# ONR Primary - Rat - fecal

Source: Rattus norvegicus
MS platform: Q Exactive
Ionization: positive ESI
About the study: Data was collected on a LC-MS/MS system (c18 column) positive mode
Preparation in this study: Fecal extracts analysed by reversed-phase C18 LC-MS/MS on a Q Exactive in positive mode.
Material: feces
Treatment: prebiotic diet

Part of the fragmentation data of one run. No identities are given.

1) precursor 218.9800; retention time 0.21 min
84.9597|3, 134.9988|4, 153.0094|1, 162.9937|4, 172.9780|4, 190.9886|22, 191.9895|3, 200.9729|20, 201.9739|3, 218.9836|100

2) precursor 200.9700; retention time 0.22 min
84.9599|9, 116.9883|5, 134.9989|22, 144.9834|3, 153.0096|8, 162.9939|22, 172.9782|11, 190.9888|100, 191.9897|11, 200.9730|20

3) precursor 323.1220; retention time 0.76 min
52.9308|4, 84.0809|20, 290.2995|6, 323.1214|100

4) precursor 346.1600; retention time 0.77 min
70.0653|17, 107.0104|15, 246.1127|39, 285.1360|100

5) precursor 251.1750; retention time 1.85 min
84.9600|7, 151.1230|23, 158.9277|8, 232.9280|25, 251.1756|100

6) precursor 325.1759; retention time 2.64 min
70.0653|6, 83.0490|6, 84.0808|20, 101.0597|6, 116.0709|9, 181.0969|9, 207.1130|6, 325.1750|100

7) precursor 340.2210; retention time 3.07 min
70.0657|6, 84.0810|8, 167.0860|6, 207.1722|6, 258.1350|7, 300.0065|6, 340.2211|100

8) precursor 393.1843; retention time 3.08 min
84.0809|5, 245.1275|4, 278.1845|2, 293.1316|5, 302.2271|3, 313.1509|4, 346.1896|14, 382.8661|3, 393.1843|100

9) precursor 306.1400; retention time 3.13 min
87.0264|27, 95.0855|34, 146.0272|46, 172.0425|25, 201.0944|97, 228.1056|51, 242.1208|34, 260.1322|16, 288.1261|62, 306.1362|100

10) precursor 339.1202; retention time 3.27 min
66.0399|2, 75.0269|4, 84.0814|3, 86.0967|4, 109.0651|2, 115.9710|2, 118.0263|2, 121.0652|3, 271.7482|2, 339.1209|100

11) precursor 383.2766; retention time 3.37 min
84.0812|18, 89.0420|10, 180.1019|100, 181.1060|43, 211.0812|8, 273.8659|9, 360.3298|8, 383.2764|90

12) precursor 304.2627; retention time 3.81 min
57.0604|2, 90.9768|5, 180.1009|20, 223.0423|3, 304.2623|100

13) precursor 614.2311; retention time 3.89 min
51.9650|3, 104.0531|16, 229.0998|7, 257.0955|100, 296.7863|5, 340.1314|19, 368.1276|39

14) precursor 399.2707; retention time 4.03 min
58.4691|5, 62.9307|5, 63.8789|5, 81.7132|6, 121.4508|6, 399.2743|100

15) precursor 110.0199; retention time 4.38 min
67.0547|5, 77.9990|13, 87.0042|100, 88.0045|4, 90.9477|3, 96.0094|12

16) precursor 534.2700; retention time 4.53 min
86.0965|7, 160.0346|100, 273.1188|13, 411.2208|7, 429.2312|19, 447.2407|62, 465.2520|79, 483.2642|8, 493.2480|6, 511.2590|23

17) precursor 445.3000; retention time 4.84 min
75.0265|14, 100.0462|3, 135.1165|3, 153.0992|4, 341.0595|3, 427.2475|6, 445.3044|100

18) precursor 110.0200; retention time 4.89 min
67.0546|5, 72.9374|4, 77.9989|14, 87.0041|100, 88.0045|5, 96.0093|12, 97.0100|4

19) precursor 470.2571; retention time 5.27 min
80.9481|3, 429.2314|28, 430.2365|3, 447.2416|100, 448.2451|13

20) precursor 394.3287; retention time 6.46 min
54.9409|5, 57.9495|5, 304.2602|13, 394.3283|100

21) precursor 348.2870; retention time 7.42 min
58.8888|3, 90.9766|21, 201.2112|3, 273.9907|4, 305.1595|4, 307.2247|7, 348.2881|100

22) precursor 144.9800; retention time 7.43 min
62.9295|18, 103.9556|11, 121.9662|100, 144.9821|5

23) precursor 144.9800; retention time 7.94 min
62.9295|18, 103.9556|13, 121.9662|100, 144.9822|5

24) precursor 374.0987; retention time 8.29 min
73.0471|47, 90.9766|27, 91.0574|100, 92.0568|24, 93.0543|27, 184.8888|15, 285.0070|8, 287.0060|64, 357.0680|9, 358.0663|13

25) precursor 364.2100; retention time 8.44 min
251.0818|3, 252.0902|5, 253.0991|5, 265.0971|100, 266.1004|9, 364.2140|16

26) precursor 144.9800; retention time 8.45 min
62.9295|19, 103.9556|13, 121.9662|100, 144.9822|6

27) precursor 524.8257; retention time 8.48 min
53.3842|5, 60.1697|5, 67.8384|5, 80.4290|6, 88.7825|6, 95.6482|6, 184.8893|100, 252.6903|6, 252.8767|49, 320.8638|30

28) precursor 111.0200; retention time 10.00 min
69.0453|100, 70.0659|53, 88.0045|58, 97.0099|30

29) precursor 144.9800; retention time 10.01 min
62.9295|19, 103.9556|12, 121.9662|100, 144.9821|6

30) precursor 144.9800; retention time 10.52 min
62.9295|20, 103.9556|12, 121.9662|100, 144.9822|6

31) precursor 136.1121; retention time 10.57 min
109.0764|3, 136.1121|100

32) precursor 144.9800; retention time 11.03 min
62.9295|19, 103.9555|13, 121.9661|100, 144.9821|6

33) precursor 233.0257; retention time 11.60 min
87.9770|54, 104.0084|100, 105.0046|7, 147.0143|30, 202.9734|6

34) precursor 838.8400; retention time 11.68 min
59.0497|9, 90.9768|40, 158.9643|48, 167.1670|6, 226.9518|100, 249.7618|6, 260.2504|6, 340.1575|6, 362.9293|12, 505.0387|6

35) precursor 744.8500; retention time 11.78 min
64.9778|63, 90.9769|6, 158.9642|5, 200.9523|100, 226.9526|4, 336.9274|24, 404.9156|7

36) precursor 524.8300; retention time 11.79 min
184.8891|100, 185.8904|6, 252.8765|77, 252.9028|3, 253.8781|4, 320.8633|37, 321.8644|3, 388.8517|3

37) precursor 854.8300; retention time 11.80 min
64.9779|35, 90.9767|13, 158.9646|13, 174.9531|100, 200.9523|51, 226.9514|11, 242.9419|11, 310.9277|41, 378.9182|20, 820.7885|7

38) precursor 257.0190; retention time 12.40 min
84.9595|9, 111.0892|100, 133.0967|8, 158.9908|8, 186.9926|7, 189.0325|27, 192.9109|11
